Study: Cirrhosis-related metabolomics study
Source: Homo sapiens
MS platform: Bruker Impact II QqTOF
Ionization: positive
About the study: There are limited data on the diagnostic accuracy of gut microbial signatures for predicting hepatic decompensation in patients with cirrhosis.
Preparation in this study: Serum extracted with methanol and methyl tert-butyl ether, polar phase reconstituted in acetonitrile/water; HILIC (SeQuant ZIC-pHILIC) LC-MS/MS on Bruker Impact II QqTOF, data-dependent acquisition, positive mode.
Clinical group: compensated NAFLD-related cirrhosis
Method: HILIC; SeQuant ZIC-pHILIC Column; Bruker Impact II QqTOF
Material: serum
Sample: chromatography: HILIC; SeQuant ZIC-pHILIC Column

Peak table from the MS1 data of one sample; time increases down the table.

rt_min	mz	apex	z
6.28	441.241	1.4e3	-
6.28	412.211	6.4e2	-
6.28	936.626	6.4e2	-
6.28	549.382	6.3e2	-
6.28	978.583	6.1e2	-
6.33	437.266	2.7e3	1
6.33	453.281	1.5e3	-
6.33	175.097	9.0e2	-
6.33	337.274	8.9e2	-
6.33	551.390	6.5e2	-
6.33	633.254	5.0e2	-
6.33	523.303	5.0e2	-
6.38	151.062	2.5e3	-
6.38	409.235	9.0e2	-
6.38	908.584	6.0e2	-
6.38	584.344	5.7e2	-
6.38	287.240	5.5e2	-
6.43	705.583	7.0e2	-
6.43	500.278	6.9e2	-
6.43	125.071	6.8e2	-
6.43	197.116	6.5e2	-
6.43	173.023	5.6e2	-
6.43	233.139	4.5e2	-
6.43	495.285	4.4e2	-
6.43	495.974	4.3e2	-
6.43	84.081	3.8e2	-
6.48	246.208	1.5e3	-
6.48	157.087	7.8e2	-
6.48	543.337	4.8e2	-
6.53	139.051	1.6e3	-
6.53	516.829	1.0e3	-
6.53	549.371	6.0e2	-
6.53	116.071	5.6e2	-
6.57	194.118	9.0e2	-
6.57	573.371	7.8e2	-
6.57	810.608	7.0e2	-
6.57	633.259	5.7e2	-
6.57	252.124	5.6e2	-
6.57	496.498	5.4e2	-
6.57	433.236	5.1e2	-
